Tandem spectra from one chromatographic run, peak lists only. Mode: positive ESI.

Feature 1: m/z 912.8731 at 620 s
ProductMz: 587.496,589.517,599.502,601.519,603.535,613.517,615.532,617.547,625.517,627.533,630.618,632.630,648.630,650.645,854.727,877.763,894.859,895.773
Relative intensity: 5,21,55,22,8,37,100,13,16,16,21,29,9,10,10,7,36,52

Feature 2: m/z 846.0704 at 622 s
ProductMz: 237.244,264.266,266.277,473.317,575.503,588.598,589.589,785.665,828.757
Relative intensity: 28,11,37,30,22,100,11,13,40

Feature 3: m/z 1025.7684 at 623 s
ProductMz: 116.969,168.983,195.035,195.063,879.753,921.709,1025.776
Relative intensity: 12,8,100,2,18,9,17

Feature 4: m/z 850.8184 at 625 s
ProductMz: 239.237,549.486,550.487,551.495,552.503,553.508,575.502,576.505,577.508,578.518,579.522,604.542,605.536,833.757
Relative intensity: 2,8,15,41,41,37,17,68,100,18,22,4,5,4

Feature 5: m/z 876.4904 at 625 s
ProductMz: 239.236,263.237,265.253,313.272,339.289,575.501,576.505,577.515,578.521,579.523,601.517,602.521,603.527,604.534,840.753,858.759,859.763,874.781
Relative intensity: 3,6,5,4,4,65,92,74,89,17,66,100,30,8,4,17,5,11

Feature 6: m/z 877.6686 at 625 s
ProductMz: 263.238,264.239,575.501,576.504,577.509,578.516,579.523,580.525,601.521,602.521,603.523,604.526,605.543,606.543,842.764,859.759,860.769,875.015
Relative intensity: 3,3,13,49,90,100,80,48,11,50,87,79,6,5,4,4,18,3

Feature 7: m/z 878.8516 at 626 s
ProductMz: 340.294,575.500,576.504,577.509,578.512,579.521,580.525,581.530,601.519,602.518,603.525,604.525,605.530,606.547,843.760,860.765,861.772,875.971
Relative intensity: 3,7,19,45,100,83,50,30,3,14,43,66,48,5,6,3,19,3

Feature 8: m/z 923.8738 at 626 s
ProductMz: 247.243,263.237,265.252,337.275,339.290,575.504,577.516,578.521,599.501,601.516,602.561,603.531,623.515,624.528,627.535,865.755,883.773,900.800
Relative intensity: 7,10,16,7,16,14,26,6,38,100,7,90,7,7,26,5,21,6

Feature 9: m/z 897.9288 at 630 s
ProductMz: 264.270,576.516,599.498,600.506,611.482,612.492,614.520,615.531,615.620,619.560,623.495,624.500,626.519,627.553,879.784,891.941,894.751,894.863
Relative intensity: 4,6,4,5,5,3,4,7,2,3,3,3,5,2,3,9,100,4

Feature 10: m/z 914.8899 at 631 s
ProductMz: 587.501,589.515,591.533,599.499,601.515,603.531,615.531,617.546,627.530,629.545,632.631,634.647,641.544,650.644,879.776,896.871,897.784,911.916
Relative intensity: 3,10,10,3,82,10,100,84,14,8,26,9,3,9,3,14,28,4

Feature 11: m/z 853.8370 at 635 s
ProductMz: 239.235,240.237,313.267,523.470,524.468,549.481,551.500,552.506,553.507,554.510,577.517,578.519,579.522,580.526,582.546,608.565,695.567,836.767
Relative intensity: 4,3,3,3,6,5,59,35,68,38,85,55,100,95,3,5,3,5

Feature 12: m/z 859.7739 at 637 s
ProductMz: 135.117,265.254,313.279,339.287,503.488,529.493,575.502,577.518,579.531,603.528,605.538,841.766,857.069,859.769
Relative intensity: 1,1,1,1,1,2,2,30,2,18,1,4,1,100

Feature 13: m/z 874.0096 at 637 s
ProductMz: 264.264,265.276,573.489,574.486,575.500,576.496,577.515,578.534,591.534,599.495,600.514,602.525,603.523,603.543,616.635,617.637,856.748,856.788
Relative intensity: 10,17,28,38,83,100,14,26,59,24,47,22,11,15,18,12,20,14

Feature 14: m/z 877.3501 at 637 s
ProductMz: 265.252,575.501,577.517,578.520,579.532,603.532,604.535,859.772
Relative intensity: 2,13,100,5,10,71,4,3

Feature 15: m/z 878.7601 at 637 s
ProductMz: 575.499,576.500,577.515,578.520,579.523,580.533,581.539,603.531,604.535,605.539,607.557,861.777,876.013
Relative intensity: 3,12,43,100,98,11,11,16,64,73,2,7,2

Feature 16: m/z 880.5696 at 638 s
ProductMz: 266.257,576.500,577.520,578.513,579.524,580.527,581.538,603.534,603.583,604.536,605.536,606.541,607.552,607.584,877.971,878.786,878.851,880.560
Relative intensity: 6,15,52,69,100,43,20,15,6,59,84,49,8,4,7,26,5,3

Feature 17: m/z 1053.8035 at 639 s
ProductMz: 116.967,134.980,184.071,195.036,278.290,1018.832
Relative intensity: 11,3,9,100,5,4

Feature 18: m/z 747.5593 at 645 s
ProductMz: 135.114,147.117,184.095,319.196,337.192,369.357,379.217,747.554
Relative intensity: 3,2,2,63,7,26,35,100

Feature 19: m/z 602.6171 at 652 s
ProductMz: 83.088,135.118,252.269,600.688,602.620
Relative intensity: 2,2,45,1,100

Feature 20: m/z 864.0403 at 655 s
ProductMz: 305.240,563.479,563.537,564.541,566.552,577.518,578.515,589.549,590.554,590.596,603.503,603.534,604.539,673.591,846.803
Relative intensity: 2,3,37,90,5,13,15,41,100,3,2,2,9,4,23

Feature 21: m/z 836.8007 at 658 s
ProductMz: 184.073,432.211,537.521,549.483,551.507,563.497,563.536,565.515,565.549,577.517,579.531,591.568,776.580,777.593,819.586,819.783,819.804,836.801
Relative intensity: 15,5,52,4,15,7,100,5,20,21,3,3,4,16,4,22,8,60

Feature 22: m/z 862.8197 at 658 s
ProductMz: 549.485,561.523,563.536,565.556,575.481,575.504,575.530,577.513,589.554,591.570,603.534,845.791,862.817
Relative intensity: 2,8,71,43,3,9,2,9,85,15,12,15,100

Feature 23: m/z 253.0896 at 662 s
ProductMz: 59.064,88.938,114.952,116.969,134.979,152.990,195.036,253.091
Relative intensity: 44,3,3,87,6,3,100,9

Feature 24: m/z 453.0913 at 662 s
ProductMz: 217.016,259.063,453.092
Relative intensity: 28,100,17

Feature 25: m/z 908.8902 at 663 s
ProductMz: 578.520,579.531,605.551,606.551,607.560,608.564,609.569,634.580,635.594
Relative intensity: 4,61,10,34,100,20,24,6,47

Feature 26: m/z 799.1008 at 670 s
ProductMz: 217.017,411.046,587.060,605.073,799.102
Relative intensity: 65,100,5,28,14

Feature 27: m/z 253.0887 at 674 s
ProductMz: 59.065,88.939,114.952,116.968,134.979,152.989,195.036,253.089
Relative intensity: 40,2,3,80,6,3,100,8

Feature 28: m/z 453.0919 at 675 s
ProductMz: 217.018,258.266,259.066,453.088
Relative intensity: 34,7,100,26

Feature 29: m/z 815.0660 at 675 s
ProductMz: 232.982,324.903,324.922,366.971,427.010,445.022,500.934,603.029,621.039,797.059,815.068
Relative intensity: 3,3,3,3,62,5,3,100,91,67,47

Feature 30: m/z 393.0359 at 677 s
ProductMz: 116.968,149.020,195.040,217.015,306.934,393.036
Relative intensity: 2,3,35,73,11,100

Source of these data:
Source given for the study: Homo sapiens/Rattus norvegicus
This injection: method: QTOF positive mode
Dataset: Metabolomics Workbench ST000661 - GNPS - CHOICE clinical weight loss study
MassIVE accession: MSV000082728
